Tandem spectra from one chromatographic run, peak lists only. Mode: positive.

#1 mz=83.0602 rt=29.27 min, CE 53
mz,intensity
56.0500,100

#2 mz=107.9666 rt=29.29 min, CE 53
mz,intensity
51.3773,94
55.8660,100
63.7282,96
66.4270,92

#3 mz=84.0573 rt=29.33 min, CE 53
mz,intensity
56.0499,100
57.7336,26
69.5963,24

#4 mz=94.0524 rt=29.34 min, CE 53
mz,intensity
55.6072,87
55.7890,74
57.2911,95
61.5444,88
64.4853,100
68.6474,88
69.1391,95
75.1174,98
88.9074,98
92.2437,98

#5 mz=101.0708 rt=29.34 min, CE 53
mz,intensity
58.0291,11
59.0325,5
60.0448,100
61.0401,7

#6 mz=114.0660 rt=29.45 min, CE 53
mz,intensity
56.3076,32
57.1748,31
68.7039,42
74.3790,33
78.0402,36
109.5695,43
114.0665,100

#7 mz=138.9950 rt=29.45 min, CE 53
mz,intensity
53.6072,85
54.7122,100
55.2973,83
113.0810,87
122.9670,94

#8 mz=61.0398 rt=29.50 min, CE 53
mz,intensity
61.0401,100

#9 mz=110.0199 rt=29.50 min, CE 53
mz,intensity
53.2342,71
54.9058,75
56.2143,74
60.7587,77
61.8667,82
74.5196,100

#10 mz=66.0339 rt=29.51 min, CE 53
mz,intensity
60.4365,6
66.0342,100

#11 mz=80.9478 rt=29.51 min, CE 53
mz,intensity
50.0124,4
53.9979,13
54.0344,100

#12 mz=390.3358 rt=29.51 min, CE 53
mz,intensity
50.9327,44
67.0543,55
69.9974,52
77.1073,62
91.9490,100
121.9343,58
135.8742,51
193.8824,65
334.1778,67
390.3352,93

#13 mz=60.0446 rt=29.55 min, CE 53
mz,intensity
60.0448,100
60.0812,15

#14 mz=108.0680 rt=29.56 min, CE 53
mz,intensity
68.7267,82
82.7630,100
85.6312,81
85.7786,78
91.7957,68
102.3814,81

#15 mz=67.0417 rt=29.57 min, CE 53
mz,intensity
58.3799,100

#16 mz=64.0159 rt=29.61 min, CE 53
mz,intensity
51.5407,84
51.9944,89
53.5211,100
54.6628,80

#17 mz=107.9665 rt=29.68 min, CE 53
mz,intensity
59.3862,73
73.1583,79
83.1577,75
91.9504,100

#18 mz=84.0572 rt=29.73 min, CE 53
mz,intensity
51.2490,26
51.5488,26
53.6457,28
55.4814,30
56.0499,100

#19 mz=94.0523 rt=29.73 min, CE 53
mz,intensity
51.6447,58
54.0344,100
86.4186,59
87.4593,71

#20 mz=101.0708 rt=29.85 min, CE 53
mz,intensity
58.0291,27
59.0325,14
60.0448,100
61.0399,14

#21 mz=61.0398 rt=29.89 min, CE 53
mz,intensity
53.7243,1
61.0401,100

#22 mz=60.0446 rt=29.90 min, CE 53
mz,intensity
60.0448,100
60.0560,15
60.0812,27

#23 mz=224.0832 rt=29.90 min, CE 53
mz,intensity
56.9426,54
72.9375,38
84.8839,8
90.9477,10
113.9641,22
115.0551,11
125.0156,100
128.0626,18
131.9745,10
153.9008,11
188.1600,9

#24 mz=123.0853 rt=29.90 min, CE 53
mz,intensity
68.0578,5
80.0497,12
95.0685,10
96.0442,5
96.0749,11
123.0859,100

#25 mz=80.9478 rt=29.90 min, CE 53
mz,intensity
53.9980,11
54.0344,100
75.0919,4

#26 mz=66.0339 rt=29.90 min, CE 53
mz,intensity
62.9568,8
66.0342,100

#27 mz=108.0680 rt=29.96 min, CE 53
mz,intensity
97.2198,100

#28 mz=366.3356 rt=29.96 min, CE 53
mz,intensity
55.0548,44
67.0544,66
69.9859,43
75.0792,45
97.9682,50
143.1168,51
154.8455,51
366.3352,100

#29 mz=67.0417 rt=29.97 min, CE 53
mz,intensity
54.5045,81
54.5070,94
56.2654,100
59.1879,82

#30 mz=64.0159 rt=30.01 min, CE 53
mz,intensity
51.4084,90
56.3012,90
57.7374,91
57.8396,100
61.3894,98

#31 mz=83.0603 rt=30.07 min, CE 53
mz,intensity
56.0499,100

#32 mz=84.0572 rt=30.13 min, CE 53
mz,intensity
56.0500,100
61.3990,42
70.4480,41
72.1480,46

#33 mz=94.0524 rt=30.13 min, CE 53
mz,intensity
52.0188,80
54.0343,100
84.0980,75
84.1036,82

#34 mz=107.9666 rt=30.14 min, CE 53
mz,intensity
53.9900,76
60.4574,89
64.4171,84
66.8222,86
93.8873,100
95.4072,90

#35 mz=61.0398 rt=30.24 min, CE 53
mz,intensity
61.0401,100

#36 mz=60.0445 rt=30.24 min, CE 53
mz,intensity
60.0448,100
60.0560,16
60.0812,36

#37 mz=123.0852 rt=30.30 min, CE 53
mz,intensity
52.0033,4
68.0579,6
74.9788,5
80.0498,12
95.0686,12
96.0749,8
123.0860,100

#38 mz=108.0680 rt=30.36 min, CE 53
mz,intensity
68.6306,84
92.3130,100

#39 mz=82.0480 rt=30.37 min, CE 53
mz,intensity
81.4210,100

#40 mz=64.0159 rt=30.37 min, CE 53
mz,intensity
51.9477,78
53.0523,66
64.0185,100

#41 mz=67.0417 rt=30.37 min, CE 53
mz,intensity
51.1463,75
53.2220,67
55.8356,88
59.7420,84
62.3883,100
63.6979,83

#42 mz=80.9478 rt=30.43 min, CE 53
mz,intensity
53.9979,11
54.0343,100
66.4249,4

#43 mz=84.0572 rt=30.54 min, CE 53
mz,intensity
52.6572,45
56.0499,100
82.1714,57

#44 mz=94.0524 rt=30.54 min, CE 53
mz,intensity
61.0694,100
68.8038,87

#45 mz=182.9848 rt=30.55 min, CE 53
mz,intensity
51.9586,77
78.3012,87
80.0352,78
115.3154,100
157.3016,91

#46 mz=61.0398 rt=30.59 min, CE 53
mz,intensity
52.4588,1
61.0401,100

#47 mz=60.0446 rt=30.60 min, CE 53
mz,intensity
56.4018,1
57.1165,1
60.0448,100

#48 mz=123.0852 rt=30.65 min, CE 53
mz,intensity
80.0498,15
95.0687,13
123.0863,100

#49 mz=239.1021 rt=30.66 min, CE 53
mz,intensity
109.8641,39
116.8850,35
125.0158,77
126.0191,100
188.7859,36
239.1052,56

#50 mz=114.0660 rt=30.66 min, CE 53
mz,intensity
55.6842,70
60.3578,74
65.8641,83
65.9729,67
84.6455,70
85.2992,90
95.6691,77
101.3159,75
102.2383,77
103.2262,86
114.0665,100

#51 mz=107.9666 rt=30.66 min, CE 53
mz,intensity
53.1318,72
59.5418,78
66.1456,82
71.0559,89
75.1287,81
79.3306,89
84.9129,93
105.8267,100

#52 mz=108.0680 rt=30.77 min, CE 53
mz,intensity
50.0371,80
50.0792,79
84.8875,100
88.0020,88

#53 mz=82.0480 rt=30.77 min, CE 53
mz,intensity
55.5783,100

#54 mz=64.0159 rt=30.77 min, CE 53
mz,intensity
61.0093,100

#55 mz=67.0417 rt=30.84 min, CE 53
mz,intensity
58.7036,100

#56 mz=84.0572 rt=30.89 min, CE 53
mz,intensity
53.9859,31
56.0500,100
70.9538,31

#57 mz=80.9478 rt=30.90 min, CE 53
mz,intensity
50.7302,4
53.9979,21
54.0343,100
56.1644,5
56.4999,6

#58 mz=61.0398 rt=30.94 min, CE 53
mz,intensity
51.3201,2
59.1667,1
61.0401,100

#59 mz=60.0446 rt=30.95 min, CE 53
mz,intensity
57.7706,2
60.0448,100

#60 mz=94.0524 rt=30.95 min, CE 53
mz,intensity
50.2766,73
50.6866,73
54.0344,87
60.6175,70
63.2237,80
91.1488,100

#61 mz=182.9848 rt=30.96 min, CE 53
mz,intensity
51.4091,83
56.7358,89
62.5715,89
86.2183,87
115.3897,91
136.8148,100
167.5259,85

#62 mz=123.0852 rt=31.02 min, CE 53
mz,intensity
68.0576,10
91.9525,8
95.0684,12
96.0454,8
96.0750,10
123.0860,100

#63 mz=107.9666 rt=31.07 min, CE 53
mz,intensity
61.9730,86
64.7891,100
74.2962,92
83.7241,98
87.4208,90
88.8602,92

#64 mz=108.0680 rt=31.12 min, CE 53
mz,intensity
50.7563,80
58.6710,97
58.8030,91
66.5368,83
69.9659,89
91.9527,100
104.8270,88

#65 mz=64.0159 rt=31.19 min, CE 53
mz,intensity
50.2286,79
51.1340,95
51.8214,84
54.6730,86
55.0621,85
55.2787,79
55.6609,87
55.8619,95
57.0376,81
57.9786,84
58.6323,90
59.8081,100
60.2525,90
61.7775,96

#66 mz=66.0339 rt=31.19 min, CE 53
mz,intensity
57.1347,10
61.5247,10
66.0342,100

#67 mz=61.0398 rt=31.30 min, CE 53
mz,intensity
51.8996,1
61.0401,100

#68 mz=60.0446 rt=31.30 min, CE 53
mz,intensity
60.0448,100
60.0812,31

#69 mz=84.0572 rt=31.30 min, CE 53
mz,intensity
51.8255,24
54.4963,25
56.0498,100
58.2130,30
70.8269,30
73.2843,27

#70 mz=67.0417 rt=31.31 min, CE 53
mz,intensity
54.7702,68
62.6762,100
64.3523,80

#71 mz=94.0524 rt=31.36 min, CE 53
mz,intensity
54.0343,87
60.0773,65
68.9840,71
79.8692,66
91.9530,100

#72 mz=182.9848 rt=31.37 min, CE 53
mz,intensity
55.9549,49
60.0641,59
68.0183,56
91.0955,53
91.1019,57
91.9491,100
146.0669,61

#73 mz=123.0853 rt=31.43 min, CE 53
mz,intensity
59.0014,6
60.0643,7
79.0606,7
80.0498,20
95.0683,8
123.0859,100

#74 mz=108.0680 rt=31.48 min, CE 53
mz,intensity
51.2162,80
58.9282,82
60.5758,83
87.9318,94
93.0402,100

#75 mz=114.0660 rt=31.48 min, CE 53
mz,intensity
51.8393,37
53.0433,39
55.3261,37
56.9267,35
70.7017,44
75.1566,44
77.6974,45
87.5769,39
114.0663,100

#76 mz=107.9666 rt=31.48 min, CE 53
mz,intensity
50.7898,89
54.6942,94
59.7276,96
68.0462,100

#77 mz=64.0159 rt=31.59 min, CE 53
mz,intensity
53.8389,62
54.5882,58
57.7710,58
64.0186,100

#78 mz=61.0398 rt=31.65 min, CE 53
mz,intensity
51.1872,1
56.6741,1
61.0401,100

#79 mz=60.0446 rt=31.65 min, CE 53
mz,intensity
56.1374,1
60.0448,100

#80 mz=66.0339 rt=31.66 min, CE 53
mz,intensity
55.9449,9
66.0342,100

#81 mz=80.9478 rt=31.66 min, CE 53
mz,intensity
53.9980,24
54.0343,100
55.8903,4
65.9507,4

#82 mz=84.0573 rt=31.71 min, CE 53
mz,intensity
53.9528,20
56.0499,100

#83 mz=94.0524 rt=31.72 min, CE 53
mz,intensity
54.2128,89
56.9280,100
75.1677,94
78.5139,94

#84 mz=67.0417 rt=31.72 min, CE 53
mz,intensity
65.6956,29
66.0342,100
67.0295,75

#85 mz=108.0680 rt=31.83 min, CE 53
mz,intensity
63.5823,85
78.4823,92
97.8310,100

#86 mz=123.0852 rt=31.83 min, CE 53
mz,intensity
68.0576,9
70.9410,8
80.0497,10
91.9489,14
95.0687,9
123.0858,100

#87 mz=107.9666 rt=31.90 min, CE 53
mz,intensity
54.5175,89
101.3670,100

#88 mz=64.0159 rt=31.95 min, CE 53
mz,intensity
56.2039,91
61.3419,100

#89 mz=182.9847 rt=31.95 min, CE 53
mz,intensity
50.6081,74
57.4411,100
71.3684,83
73.9831,88
81.5562,82
81.6618,94
122.8699,94
125.2559,96
125.7482,100
127.0880,90

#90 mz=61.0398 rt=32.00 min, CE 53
mz,intensity
52.6344,1
61.0400,100

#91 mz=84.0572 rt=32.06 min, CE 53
mz,intensity
56.0499,100
58.4267,25
72.2876,23
77.1778,23

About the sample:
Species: Rattus norvegicus
Mass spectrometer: Thermo Q Exactive Orbitrap
Study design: Untargeted serum metabolomics of rats tested the effect of chronic social isolation, a depression model, and of chronic fluoxetine treatment. Group-housed control and isolated rats received fluoxetine or saline vehicle for 3 weeks.
Time: 3 weeks treatment
Treatment: fluoxetine
Dose: 15 mg/kg/day
Material: serum
Health: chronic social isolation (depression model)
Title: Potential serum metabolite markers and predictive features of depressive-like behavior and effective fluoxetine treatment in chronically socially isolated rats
